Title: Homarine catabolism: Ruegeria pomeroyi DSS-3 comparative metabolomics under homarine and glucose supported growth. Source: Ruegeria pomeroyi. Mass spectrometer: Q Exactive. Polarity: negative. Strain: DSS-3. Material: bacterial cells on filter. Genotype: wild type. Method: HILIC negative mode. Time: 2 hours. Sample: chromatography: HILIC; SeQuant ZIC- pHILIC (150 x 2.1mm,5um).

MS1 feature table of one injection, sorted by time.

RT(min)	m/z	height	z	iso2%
10.20	134.035	2.9e5	-	-
10.20	122.035	2.9e5	-	-
10.20	148.051	2.8e5	-	-
10.20	163.062	2.8e5	-	-
10.20	120.056	2.8e5	-	-
10.20	105.045	2.7e5	-	-
10.20	66.008	2.6e5	-	-
10.20	110.035	2.5e5	-	-
10.20	65.997	2.5e5	-	-
10.20	150.066	2.5e5	-	-
10.20	121.051	2.4e5	-	-
10.20	95.024	2.3e5	-	-
10.20	123.055	2.3e5	-	-
10.20	133.051	2.2e5	-	-
10.20	131.035	2.2e5	-	-
10.20	118.040	2.1e5	-	-
10.20	138.066	2.1e5	-	-
10.20	107.024	2.1e5	-	-
10.20	124.051	1.8e5	-	-
10.20	157.051	1.8e5	-	-
10.20	159.067	1.7e5	-	-
10.20	186.078	1.6e5	-	-
10.20	111.055	1.6e5	-	-
10.20	162.066	1.6e5	-	-
10.20	108.019	1.5e5	-	-
10.20	147.067	1.5e5	-	-
10.20	114.018	1.3e5	-	-
10.20	198.078	1.3e5	-	-
10.20	97.039	1.2e5	-	-
10.20	121.040	1.2e5	-	-
10.20	74.024	1.2e5	-	-
10.20	187.061	1.1e5	-	-
10.20	173.082	1.1e5	-	-
10.20	144.056	1.1e5	-	-
10.20	69.008	1.1e5	-	-
10.20	93.008	1.1e5	-	-
10.20	177.077	1.0e5	-	-
10.20	108.055	9.8e4	-	-
10.20	173.046	9.6e4	-	-
10.20	137.035	9.4e4	-	-
10.20	134.071	9.2e4	-	-
10.20	67.029	9.2e4	-	-
10.20	172.062	9.0e4	-	-
10.20	84.019	8.2e4	-	-
10.20	72.992	8.2e4	-	-
10.20	127.050	8.1e4	-	-
10.20	116.024	7.4e4	-	-
10.20	119.060	7.2e4	-	-
10.20	160.051	7.1e4	-	-
10.20	138.030	7.1e4	-	-
10.20	161.082	7.0e4	-	-
10.20	135.055	6.9e4	-	-
10.20	190.073	6.9e4	-	-
10.20	76.987	6.8e4	-	-
10.20	140.045	6.5e4	-	-
10.20	166.061	6.5e4	-	-
10.20	165.077	6.5e4	-	-
10.20	97.003	6.1e4	-	-
10.20	191.057	6.0e4	-	-
10.20	94.029	5.8e4	-	-
10.20	94.003	5.6e4	-	-
10.20	162.078	5.6e4	-	-
10.20	135.030	5.3e4	-	-
10.20	112.039	4.7e4	-	-
10.20	120.019	4.5e4	-	-
10.20	179.057	4.4e4	-	-
10.20	221.154	4.1e4	-	-
10.20	98.035	4.0e4	-	-
10.20	188.057	3.4e4	-	-
10.22	171.067	2.0e5	-	-
10.22	125.034	1.1e5	-	-
10.22	146.071	9.8e4	-	-
10.22	90.008	6.3e4	-	-
10.22	113.034	6.1e4	-	-
10.22	123.019	3.7e4	-	-
10.23	157.036	1.8e5	-	-
10.23	183.067	3.6e4	-	-
10.25	214.080	9.4e4	-	-
10.25	170.996	4.1e4	-	-
10.25	203.093	3.7e4	-	-
10.27	210.078	5.3e4	-	-
10.28	354.866	5.4e4	-	-
10.28	129.029	3.4e4	-	-
10.30	146.035	5.9e4	-	-
10.30	119.024	5.5e4	-	-
10.30	152.034	5.2e4	-	-
10.33	61.016	1.5e5	-	-
10.33	127.025	4.6e4	-	-
10.33	664.117	4.3e4	-	-
10.35	98.966	2.5e5	-	-
10.35	95.975	1.7e5	-	-
10.35	171.138	6.8e4	-	-
10.35	61.003	4.7e4	-	-
10.37	207.051	2.1e5	-	-
10.38	128.009	4.4e4	-	-
10.40	234.921	1.2e5	-	-
10.40	214.080	1.2e5	-	-
10.41	292.016	1.6e5	-	-
10.41	117.091	5.5e4	-	-
10.41	301.998	5.5e4	-	-
10.41	108.995	5.2e4	-	-
10.41	61.008	4.4e4	-	-
10.45	213.074	1.4e5	-	-
10.45	379.975	4.6e4	-	-
10.46	214.081	1.2e5	-	-
10.46	79.956	4.7e4	-	-
10.48	61.026	4.7e4	-	-
10.49	87.019	5.9e4	-	-
10.49	218.963	5.2e4	-	-
10.49	146.045	5.1e4	-	-
10.51	61.016	2.2e5	-	-
10.51	189.087	2.2e5	-	-
10.51	288.120	2.0e5	-	-
10.51	235.953	1.2e5	-	-
10.51	108.019	6.6e4	-	-
10.51	166.050	4.7e4	-	-
10.51	157.011	4.1e4	-	-
10.53	146.024	3.6e4	-	-
10.54	131.035	1.5e5	-	-
10.54	234.932	9.6e4	-	-
10.54	300.904	8.1e4	-	-
10.54	226.842	5.4e4	-	-
10.54	165.040	5.4e4	-	-
10.54	195.939	4.7e4	-	-
10.56	293.891	7.6e4	-	-
10.56	167.057	5.0e4	-	-
10.56	336.898	3.9e4	-	-
10.57	100.984	1.4e5	-	-
10.57	313.931	9.8e4	-	-
10.57	134.864	7.4e4	-	-
10.57	156.996	4.2e4	-	-
10.59	156.954	5.4e4	-	-
10.61	115.075	1.7e5	-	-
10.61	252.074	1.1e5	-	-
10.61	193.014	7.8e4	-	-
10.61	88.987	5.8e4	-	-
10.61	239.140	5.3e4	-	-
10.61	96.055	4.6e4	-	-
10.61	228.932	3.9e4	-	-
10.62	174.961	1.0e5	-	-
10.64	68.013	3.4e5	-	-
10.64	145.051	3.3e5	-	-
10.64	157.051	1.7e5	-	-
10.64	66.008	1.3e5	-	-
10.64	311.902	9.7e4	-	-
10.64	173.082	8.7e4	-	-
10.64	61.014	6.6e4	-	-
10.64	152.046	3.6e4	-	-
10.65	61.017	2.1e5	-	-
10.65	72.008	5.4e4	-	-
10.65	218.963	4.1e4	-	-
10.69	144.974	5.4e4	-	-
10.69	157.011	4.5e4	-	-
10.71	61.017	2.4e5	-	-
10.71	237.061	2.2e5	-	-
10.71	155.946	2.0e5	-	-
10.71	312.899	7.5e4	-	-
10.71	162.959	7.4e4	-	-
10.71	84.989	4.6e4	-	-
10.72	122.966	6.5e4	-	-
10.72	188.939	5.6e4	-	-
10.74	214.081	1.1e5	-	-
10.74	332.884	7.2e4	-	-
10.74	61.027	5.3e4	-	-
10.74	226.839	5.0e4	-	-
10.74	156.996	4.5e4	-	-
10.75	292.891	3.5e5	-	-
10.75	194.939	2.9e5	-	-
10.75	233.924	2.1e5	-	-
10.75	370.869	1.1e5	-	-
10.75	80.011	8.4e4	-	-
10.75	216.921	6.0e4	-	-
10.75	134.864	4.0e4	-	-
10.75	116.959	3.9e4	-	-
10.75	72.992	3.8e4	-	-
10.77	134.972	7.3e4	-	-
10.77	199.170	5.9e4	-	-
10.77	144.056	5.7e4	-	-
10.77	195.905	5.1e4	-	-
10.77	129.029	4.6e4	-	-
10.79	341.109	4.9e4	-	-
10.79	172.062	4.5e4	-	-
10.80	156.943	1.6e5	-	-
10.80	195.050	1.1e5	-	-
10.80	258.921	3.4e4	-	-
10.82	191.056	1.0e5	-	-
10.82	136.936	5.7e4	-	-
10.82	115.006	4.5e4	-	-
10.83	61.017	1.4e5	-	-
10.83	214.081	1.2e5	-	-
10.83	178.036	6.9e4	-	-
10.83	310.102	5.0e4	-	-
10.83	126.030	3.5e4	-	-
10.85	208.022	1.4e5	-	-
10.85	114.055	1.0e5	-	-
10.85	227.201	3.5e4	-	-
10.87	186.040	3.3e5	-	-
10.87	116.927	2.2e5	-	-
10.87	61.016	2.1e5	-	-
10.87	93.008	4.9e4	-	-
